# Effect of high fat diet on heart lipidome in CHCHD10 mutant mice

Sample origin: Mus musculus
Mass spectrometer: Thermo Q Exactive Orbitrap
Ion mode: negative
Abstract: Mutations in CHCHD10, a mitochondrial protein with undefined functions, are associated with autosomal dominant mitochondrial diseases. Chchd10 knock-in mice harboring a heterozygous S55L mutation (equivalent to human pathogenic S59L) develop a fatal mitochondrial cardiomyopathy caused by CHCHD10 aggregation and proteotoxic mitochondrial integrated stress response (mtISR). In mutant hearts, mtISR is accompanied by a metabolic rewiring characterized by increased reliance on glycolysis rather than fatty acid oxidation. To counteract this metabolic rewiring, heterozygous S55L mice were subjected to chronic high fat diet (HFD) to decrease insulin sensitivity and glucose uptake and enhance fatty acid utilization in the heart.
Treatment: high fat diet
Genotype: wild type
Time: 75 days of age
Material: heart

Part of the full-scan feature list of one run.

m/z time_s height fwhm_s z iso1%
658.370 378 2.4e5 11 1 34
657.352 378 2.3e5 9 - -
231.932 378 2.1e5 35 - -
1013.730 378 2.0e5 7 1 59
631.349 378 1.8e5 9 1 32
693.349 378 1.7e5 9 1 29
777.353 378 1.4e5 9 1 40
640.372 378 1.3e5 9 - -
725.340 378 1.2e5 9 - -
1118.773 378 1.2e5 7 1 61
726.356 378 1.1e5 9 1 34
718.315 378 1.0e5 8 - -
1162.726 378 9.9e4 6 - -
719.317 378 9.7e4 7 - -
839.323 378 9.2e4 7 - -
639.345 378 9.2e4 8 1 38
571.378 378 8.9e4 6 - -
1237.759 378 8.5e4 7 1 64
699.337 378 7.6e4 9 1 28
512.362 378 6.5e4 6 - -
1006.687 378 6.4e4 5 - -
321.210 378 5.8e4 10 - -
562.355 378 5.6e4 7 - -
760.325 378 5.5e4 6 - -
786.302 378 5.4e4 8 - -
1091.755 378 5.4e4 7 - -
594.341 378 5.3e4 6 - -
1153.754 378 5.2e4 6 - -
288.292 378 5.0e4 7 - -
1254.742 378 4.7e4 6 - -
652.400 378 4.3e4 5 - -
661.406 378 4.1e4 9 - -
1231.736 378 4.1e4 5 - -
708.359 378 4.0e4 9 - -
741.304 378 3.9e4 5 - -
294.179 378 3.6e4 13 - -
548.301 380 5.1e5 8 1 29
634.334 380 4.5e5 9 1 34
592.362 380 2.4e5 8 1 38
521.283 380 2.2e5 7 1 33
